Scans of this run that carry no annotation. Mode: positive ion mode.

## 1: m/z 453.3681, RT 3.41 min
mass/charge	Relative
209.2177	4.2
210.1187	68.5
226.1183	22.0
227.1485	33.5
244.1296	29.0
417.3830	7.1
418.3480	4.4
435.3546	100.0
436.3632	24.5

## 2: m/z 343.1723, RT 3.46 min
mass/charge	Relative
123.0811	4.9
123.9571	7.7
139.0116	16.2
167.0092	8.2
181.1260	5.3
190.1544	6.6
195.0768	15.1
204.9202	34.6
211.1172	12.6
213.0051	12.1
239.1518	7.7
241.1692	10.0
255.1684	100.0
258.0011	16.7
259.0901	20.8
261.0730	5.4
262.9709	6.5
263.9306	8.6
267.2505	22.0
269.1409	38.1
277.1891	22.0
281.0970	17.6
284.0315	16.4
286.1956	27.0
287.2343	6.5
325.0649	36.8
326.1762	39.7

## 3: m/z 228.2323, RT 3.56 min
mass/charge	Relative
84.1207	6.7
87.9248	4.7
97.9777	6.9
131.1575	11.7
139.1826	6.5
142.0755	10.0
153.0782	7.4
172.1749	8.5
173.0783	6.5
182.2191	7.4
183.0609	13.8
185.1188	4.8
186.0648	10.1
192.1771	41.8
193.2468	23.9
196.0904	11.2
197.2467	10.4
198.2316	13.9
210.2281	83.9
211.1722	100.0

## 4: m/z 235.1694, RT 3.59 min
mass/charge	Relative
81.0804	4.2
135.0766	4.4
164.9974	8.3
179.1088	54.1
189.1322	4.9
190.0922	5.5
193.1986	13.5
203.0070	5.2
217.1669	100.0
218.1175	31.3
219.0441	67.4

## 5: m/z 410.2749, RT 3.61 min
mass/charge	Relative
100.9519	13.7
123.0226	20.5
125.0086	4.7
141.0396	9.3
156.8926	10.7
221.0027	8.7
234.9618	18.8
295.2458	4.9
304.2299	7.1
309.6632	25.2
313.2524	9.4
314.1448	25.8
324.9369	12.0
329.2352	46.0
332.2701	21.9
336.1020	15.4
347.1397	52.6
348.2431	12.7
368.1162	7.3
369.2690	30.3
373.9763	12.0
375.0584	16.2
378.8398	21.9
381.0047	17.3
390.3624	10.0
392.0465	100.0
392.8691	69.2
401.8335	8.2

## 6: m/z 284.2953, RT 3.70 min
mass/charge	Relative
140.1226	4.2
151.9947	5.0
178.1212	8.9
239.1655	100.0
249.2586	11.5
266.1989	15.2
267.2068	28.1
284.2964	66.7

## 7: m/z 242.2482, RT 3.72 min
mass/charge	Relative
101.1057	5.6
111.0519	6.0
123.1090	6.6
127.1338	4.6
130.0403	4.8
140.1185	15.5
141.0597	15.5
154.1888	11.2
166.1484	5.7
168.1055	5.9
169.0960	6.5
170.0756	15.7
179.1397	14.4
181.0373	10.7
184.2088	20.6
185.1026	21.1
196.1652	11.5
197.2227	18.1
201.0818	12.8
206.1754	15.4
207.1263	17.3
210.1933	13.4
211.7814	17.0
214.1539	24.2
223.1483	6.3
224.1767	84.9
225.1584	100.0
226.1248	8.9

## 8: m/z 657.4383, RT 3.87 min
mass/charge	Relative
171.0350	100.0
504.0019	4.1
526.9125	4.3
572.2518	4.7
597.4352	6.5
600.4039	12.0
601.3170	64.7
602.3456	4.1
613.1388	4.3
640.3096	9.2
648.4500	5.8
649.0559	5.4

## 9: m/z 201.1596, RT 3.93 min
mass/charge	Relative
58.0498	9.0
74.0462	100.0
102.0371	15.5
114.1300	6.1
138.0954	66.4
145.0918	4.3
156.0914	44.4
168.1656	25.5
171.0721	24.1
173.1633	20.4
183.1639	22.1
184.1359	26.4

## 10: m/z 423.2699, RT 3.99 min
mass/charge	Relative
213.0577	26.3
239.1808	9.7
251.1172	8.0
277.1987	8.1
279.2864	9.7
291.1761	10.7
313.1696	7.0
323.2859	9.3
329.3052	36.3
331.8218	10.1
338.1184	9.7
342.3120	15.7
345.4149	8.1
347.2111	70.0
351.3563	7.0
363.2015	21.4
365.3141	44.2
371.3613	8.0
378.6548	8.8
379.3582	7.0
387.4351	16.7
389.3804	13.2
392.4159	9.2
393.4451	8.5
397.1844	9.2
405.3643	100.0
406.3444	27.4
415.2208	40.9

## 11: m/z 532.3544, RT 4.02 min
mass/charge	Relative
320.1139	5.2
375.1717	52.7
376.1749	100.0
431.2329	26.9
432.2371	95.3
488.2996	41.3

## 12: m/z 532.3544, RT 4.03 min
mass/charge	Relative
431.3251	5.0
432.3041	15.6
487.4833	14.0
488.3812	100.0

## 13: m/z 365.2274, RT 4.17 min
mass/charge	Relative
131.0014	4.1
174.1486	100.0
320.1962	29.6

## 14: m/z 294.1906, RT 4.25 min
mass/charge	Relative
101.0889	13.8
121.0765	10.0
123.0631	21.2
131.0915	9.1
135.0987	5.9
170.1123	12.0
181.0618	10.4
182.1236	4.1
184.1279	4.2
196.1687	5.3
210.2289	4.3
220.1671	11.4
231.0993	41.6
236.1659	7.6
237.1581	7.1
249.1667	7.5
259.1863	23.4
276.1752	100.0
277.2158	89.0

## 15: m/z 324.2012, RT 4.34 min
mass/charge	Relative
123.1106	12.2
137.0409	4.4
138.1763	5.2
141.1422	8.6
166.1552	4.8
167.0486	7.2
179.0777	5.8
180.1014	5.4
193.1459	12.8
210.2419	5.2
211.1036	5.6
225.1525	7.5
237.1937	20.0
249.2693	6.9
253.1801	19.3
263.2837	7.2
264.2792	7.3
265.2057	12.0
266.2617	13.4
267.2139	13.1
271.1931	5.7
279.2332	8.3
289.2231	16.3
292.1696	6.9
296.2525	13.9
306.2970	68.6
307.2459	100.0
308.3078	23.3

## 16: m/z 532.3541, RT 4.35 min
mass/charge	Relative
375.1716	100.0
431.2337	85.4
487.2965	30.5
532.3551	5.2

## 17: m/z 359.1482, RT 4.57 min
mass/charge	Relative
91.1144	26.1
97.0643	8.8
104.9988	7.1
126.9635	25.4
145.0187	16.6
195.1118	4.3
219.0940	7.1
231.1000	8.7
249.0617	33.0
251.1081	100.0
267.0848	49.7
341.1879	38.9

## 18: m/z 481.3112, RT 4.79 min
mass/charge	Relative
123.0307	7.2
157.0387	22.6
199.2132	7.2
210.2518	12.1
215.1404	10.0
226.2305	11.3
227.2003	19.5
238.3012	35.7
244.2668	6.7
254.2127	6.9
272.2556	6.1
273.2112	9.1
293.1951	6.0
309.2264	6.1
353.3259	8.6
369.2484	35.8
377.0788	5.7
387.2938	46.9
405.2797	100.0
418.3575	8.7
421.4855	10.6
423.3695	56.0
440.9342	5.8
445.3654	7.9
449.3420	5.8
463.3833	93.1
464.3759	20.6
472.8488	14.6

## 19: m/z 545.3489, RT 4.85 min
mass/charge	Relative
187.0470	30.4
266.0826	32.1
286.3411	14.4
295.2634	23.7
311.3126	45.4
313.3147	36.5
323.3869	17.5
328.9648	33.5
353.3184	19.8
369.2725	31.9
383.2774	14.8
389.1815	23.0
402.1014	15.2
411.2786	18.8
413.3380	16.1
423.3838	21.6
425.3458	34.7
447.1771	16.7
457.3878	47.4
460.3326	26.1
464.0956	20.1
487.3801	40.3
489.2485	14.2
500.4050	29.6
513.6824	53.8
518.7131	76.6
527.3992	100.0
528.3134	97.1

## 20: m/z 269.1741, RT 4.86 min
mass/charge	Relative
95.0851	20.5
105.0331	8.4
107.0854	9.0
109.1009	46.0
121.1009	12.4
123.1165	41.9
135.1170	9.6
139.0753	18.2
149.0962	7.7
151.1115	7.7
151.1479	24.0
153.0908	22.0
163.1479	38.1
165.1635	91.1
167.0699	16.4
167.1063	12.8
181.0857	8.7
181.1584	17.9
191.1427	12.4
195.1003	11.5
196.1328	9.6
205.1584	20.9
207.1377	10.8
209.1533	94.9
223.1694	11.7
233.1533	28.5
251.1636	34.5
269.1725	100.0

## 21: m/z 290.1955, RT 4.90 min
mass/charge	Relative
127.0821	5.0
169.0837	5.6
170.2216	5.6
171.1570	14.3
227.2006	11.9
231.1587	4.6
237.2882	4.2
245.2958	10.7
255.3026	18.9
272.1982	27.3
273.1908	100.0

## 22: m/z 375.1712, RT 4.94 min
mass/charge	Relative
263.0464	44.9
319.1088	100.0
375.1717	54.4

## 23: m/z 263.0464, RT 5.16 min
mass/charge	Relative
95.0974	5.9
113.0738	5.2
121.0412	5.7
123.0916	5.7
135.0454	7.4
148.9901	8.5
165.0735	4.5
175.1091	5.7
187.0824	5.6
189.1519	5.7
203.1808	6.5
205.1852	11.7
217.1037	9.5
221.1158	4.9
227.1347	12.3
235.1247	14.2
245.1523	100.0
246.1409	7.2

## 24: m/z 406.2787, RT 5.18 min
mass/charge	Relative
97.0418	12.8
113.0633	6.1
123.0452	17.5
157.1444	7.7
167.1237	5.5
171.1770	4.9
189.1911	7.0
201.0967	8.9
207.1686	5.9
225.1917	10.3
251.3006	5.8
253.1989	6.0
267.0149	4.8
304.2196	100.0
305.2785	6.9
309.2421	10.0
318.3036	5.0
322.3200	7.3
324.3200	4.9
325.2825	40.9
328.2010	5.3
343.2504	93.9
360.3629	11.0
361.2541	55.1
371.3404	5.6
388.3925	63.4
389.3632	24.6
390.4076	7.2

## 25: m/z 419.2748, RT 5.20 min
mass/charge	Relative
100.1118	14.9
126.9142	6.6
128.9539	14.8
153.8916	5.8
167.0078	12.8
253.2056	6.7
268.9502	6.0
275.0869	13.2
292.2061	7.2
358.1886	6.2
374.2428	100.0
384.3533	7.9

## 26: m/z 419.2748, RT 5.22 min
mass/charge	Relative
127.1067	13.5
128.8349	6.2
265.2251	4.2
275.1065	20.4
292.9362	6.2
299.1429	8.4
317.1661	4.3
318.1933	5.0
320.2451	7.5
343.3045	5.6
345.0939	4.6
361.3374	14.0
363.2597	46.7
374.2108	100.0
375.0753	8.2
384.2371	6.0
387.4511	6.5
401.1155	34.8
402.2831	19.7
411.0161	5.7

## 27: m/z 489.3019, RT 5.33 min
mass/charge	Relative
100.1118	6.0
128.9541	5.6
164.9244	7.5
247.9527	5.9
259.0794	5.4
319.1073	8.2
320.1138	17.7
321.1153	19.6
326.7818	4.8
359.8133	5.2
375.1693	9.3
376.1747	65.1
377.1775	100.0
433.2385	8.6

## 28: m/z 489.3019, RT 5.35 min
mass/charge	Relative
376.3903	5.7
377.2219	12.0
431.3537	6.8
432.3434	27.6
433.2810	100.0
471.4209	7.7

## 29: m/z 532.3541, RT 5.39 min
mass/charge	Relative
375.1717	100.0
431.2340	89.0
487.2968	31.5
532.3545	5.7

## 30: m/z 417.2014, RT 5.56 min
mass/charge	Relative
140.0857	12.1
163.1778	11.3
179.1549	11.4
183.0969	17.0
212.9391	18.6
221.1687	25.1
273.1564	12.8
283.1644	12.4
285.1559	21.3
297.3206	12.6
329.2603	24.6
332.2177	24.7
334.2674	17.2
335.0226	11.3
341.3280	13.7
343.2254	48.7
354.3639	49.0
355.2189	39.0
357.2448	24.5
359.3752	36.5
364.3107	16.8
370.3889	17.4
371.2190	13.5
372.3264	100.0
374.1564	14.5
379.2619	12.0
399.2946	97.5
400.2950	35.6

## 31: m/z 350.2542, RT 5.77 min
mass/charge	Relative
71.0390	4.3
152.1349	5.8
207.1841	5.6
220.0538	10.1
234.2260	4.4
239.2023	4.4
245.1671	5.3
250.1930	4.2
263.1784	5.9
274.1928	4.5
287.2436	6.7
290.1808	11.0
292.2003	100.0
293.3383	11.9
305.2497	6.5
308.2775	10.1
313.3396	8.5
315.3032	5.2
318.3169	20.6
332.2887	85.8
333.2991	37.8

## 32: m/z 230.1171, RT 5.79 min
mass/charge	Relative
106.1326	9.2
124.1410	4.2
130.0900	4.4
156.1278	6.5
170.1674	23.2
171.1927	4.5
177.2310	11.8
184.2235	15.9
186.1825	4.7
188.2179	5.3
189.0531	8.3
198.2013	54.6
199.2543	4.6
202.1075	12.3
203.1201	17.6
212.2407	36.5
213.2022	100.0

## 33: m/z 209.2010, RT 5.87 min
mass/charge	Relative
87.0148	4.6
108.9064	9.7
121.0620	4.7
122.9662	86.7
135.0740	12.2
149.0057	63.7
151.1320	6.6
153.0467	16.6
162.9888	15.9
164.0665	4.6
165.1445	9.9
167.1273	7.8
173.1368	5.4
181.1401	8.2
191.0266	100.0
192.0886	5.7

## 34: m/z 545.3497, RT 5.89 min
mass/charge	Relative
227.2308	25.9
239.1785	11.1
295.2891	21.4
297.3105	15.6
340.1433	11.6
353.2755	10.9
355.3059	13.5
367.2975	13.3
369.3153	14.1
397.2797	14.1
411.3321	12.4
413.4936	29.4
425.3922	12.5
429.2890	33.2
449.5268	13.7
460.1188	14.3
469.5045	13.3
471.4915	26.0
485.4318	27.3
487.3628	31.1
496.5175	12.3
499.3185	11.3
501.1328	13.9
510.1281	17.4
519.4759	11.6
527.5134	100.0
528.4231	50.5
536.6866	18.7

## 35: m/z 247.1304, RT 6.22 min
mass/charge	Relative
124.0604	14.3
124.9780	9.8
135.1479	13.4
149.0797	37.9
151.1332	7.1
163.0519	9.1
165.1004	5.7
173.1826	10.7
175.1237	5.0
177.1390	11.2
187.1460	13.3
189.0826	30.8
191.1021	16.6
201.0577	19.3
203.1493	10.0
205.1531	16.4
217.2157	4.8
219.1568	71.2
229.1561	100.0
230.2296	7.3

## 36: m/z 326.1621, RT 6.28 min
mass/charge	Relative
151.8263	4.5
155.1297	5.6
169.1055	5.9
174.9704	12.0
177.1288	4.2
209.0911	5.4
219.0470	6.9
222.1617	5.3
235.0619	4.1
243.1047	37.7
250.9237	59.2
252.1327	5.4
253.2806	5.2
263.1311	10.4
267.3285	13.6
268.1224	7.6
268.9956	8.4
272.3056	7.0
280.0367	14.2
281.1026	22.0
282.1518	4.4
290.2705	6.5
291.2628	12.5
308.1613	100.0
309.1974	42.8

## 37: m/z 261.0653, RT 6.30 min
mass/charge	Relative
149.0790	22.0
151.0796	4.3
163.0169	8.1
173.1165	4.6
187.1658	5.5
201.1248	6.8
203.1414	16.4
205.0990	9.5
215.1532	17.0
217.1039	8.9
219.1071	10.7
225.1249	10.5
233.0763	28.7
243.1131	100.0
244.0359	12.0

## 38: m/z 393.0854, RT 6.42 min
mass/charge	Relative
292.2269	5.4
293.2295	11.6
337.0594	81.1
348.2401	5.2
376.2886	100.0
393.0885	29.2

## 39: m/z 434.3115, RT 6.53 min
mass/charge	Relative
322.9823	5.4
333.2487	100.0
376.3905	20.5
389.3234	41.1
416.2398	6.0
417.3025	4.6

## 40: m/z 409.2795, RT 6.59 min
mass/charge	Relative
349.2325	7.2
364.3193	8.3
391.2423	20.6
392.2481	100.0

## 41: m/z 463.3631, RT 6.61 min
mass/charge	Relative
376.2629	100.0
405.3612	6.1
445.2641	22.3
446.2455	11.7

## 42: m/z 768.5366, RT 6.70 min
mass/charge	Relative
210.9507	17.5
366.2089	26.1
369.2596	23.1
377.3596	17.0
392.1807	27.2
463.3579	37.2
465.4764	33.0
485.3932	95.7
503.1031	24.7
513.9153	19.0
531.2385	22.2
532.2658	19.7
583.3704	20.2
598.3456	27.1
648.8641	27.2
650.6783	18.9
670.4506	100.0
674.7072	23.9
693.3033	20.7
695.2178	50.3
705.6269	34.3
724.2990	33.5
725.6786	17.0
737.4461	42.2
747.2393	49.3
749.9405	36.3
750.8559	20.2
751.5109	89.7

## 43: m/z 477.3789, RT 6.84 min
mass/charge	Relative
102.1178	100.0
250.1149	9.3
365.1700	4.0
376.3516	50.9
377.3934	23.3
378.3001	26.8
419.3856	4.2
421.2685	11.2
432.3588	14.9
442.4536	4.1
459.4306	19.9
460.3829	16.2

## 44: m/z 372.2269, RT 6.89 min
mass/charge	Relative
260.1279	2.7
288.1409	63.1
289.1233	12.3
298.2644	3.3
309.2506	5.8
312.3134	2.9
326.1503	6.5
327.1600	40.3
328.3032	3.3
334.3040	4.2
354.1597	24.5
355.1767	38.2
356.1023	4.8
372.2248	100.0

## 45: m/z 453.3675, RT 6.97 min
mass/charge	Relative
210.1475	71.8
226.1570	21.1
227.1909	33.6
244.1476	30.7
417.3923	8.1
418.3836	4.6
435.4068	100.0
436.3816	23.2

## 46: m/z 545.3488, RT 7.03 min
mass/charge	Relative
170.1930	26.6
211.0699	20.8
237.2197	18.9
239.0678	28.8
338.9944	23.1
349.0641	22.5
350.1940	23.9
369.2978	25.1
376.2859	59.3
401.1541	31.7
413.3029	30.2
414.2918	18.9
451.4395	33.1
454.4140	19.6
455.4536	26.6
459.6792	28.5
471.4512	54.7
482.3272	20.5
485.3672	100.0
486.4185	31.9
488.4585	25.0
501.4238	57.3
510.2466	50.6
513.3800	34.6
519.7718	22.2
527.4084	71.9
528.3394	78.6
534.0889	29.9

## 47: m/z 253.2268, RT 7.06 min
mass/charge	Relative
123.0974	5.4
125.0866	6.6
139.0177	4.8
149.0894	4.1
153.1538	4.7
165.2108	4.2
175.0465	7.7
179.0338	5.5
193.0993	10.3
195.1298	11.9
197.1014	8.3
207.0944	9.5
211.1924	10.6
217.1653	23.0
218.0617	4.9
221.1855	5.1
225.2420	23.9
235.1380	100.0
236.1436	18.7
237.2985	5.5

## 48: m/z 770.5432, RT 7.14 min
mass/charge	Relative
207.9963	23.2
294.1820	26.2
325.0314	14.6
341.1369	18.1
394.1742	23.1
395.4473	33.5
427.4212	13.7
498.2476	19.3
514.1290	34.9
517.0812	24.2
535.4169	12.3
585.6534	36.4
593.6661	16.1
640.3281	12.0
651.4705	18.0
653.7684	13.1
664.1487	19.4
669.0844	18.5
673.8855	34.1
683.6064	23.0
685.5627	88.0
719.3394	13.0
727.4283	20.9
728.3696	23.2
735.5540	21.3
752.5939	44.2
753.5729	100.0
761.6812	22.4

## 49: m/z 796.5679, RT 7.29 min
mass/charge	Relative
311.2249	15.1
318.3575	25.5
364.3570	15.1
365.3593	26.2
378.3697	14.3
398.3227	41.5
399.3646	85.1
421.5052	19.8
509.4553	19.7
531.4743	19.2
533.0811	19.9
605.2987	30.3
610.0792	22.9
623.4256	21.9
628.6491	39.5
666.4139	21.0
694.2688	17.8
698.6768	18.0
708.8101	21.6
711.9850	23.2
720.3492	20.5
725.9684	14.6
736.3508	35.2
738.4988	18.1
739.4275	19.6
753.1358	51.2
761.6433	15.6
779.2155	100.0

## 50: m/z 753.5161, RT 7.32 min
mass/charge	Relative
347.2174	4.1
376.2588	62.1
377.2621	100.0
378.2654	54.6
511.2497	4.2

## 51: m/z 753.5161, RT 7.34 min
mass/charge	Relative
376.3005	58.9
377.3026	100.0
378.2820	59.0

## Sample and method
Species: Homo sapiens
Mass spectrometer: LTQ Orbitrap Velos
Sample: material: Calu-3 2B4 cells; time: 24 hours; method: lipidomics, positive mode; treatment: MERS-CoV delta4b mutant infection
Title: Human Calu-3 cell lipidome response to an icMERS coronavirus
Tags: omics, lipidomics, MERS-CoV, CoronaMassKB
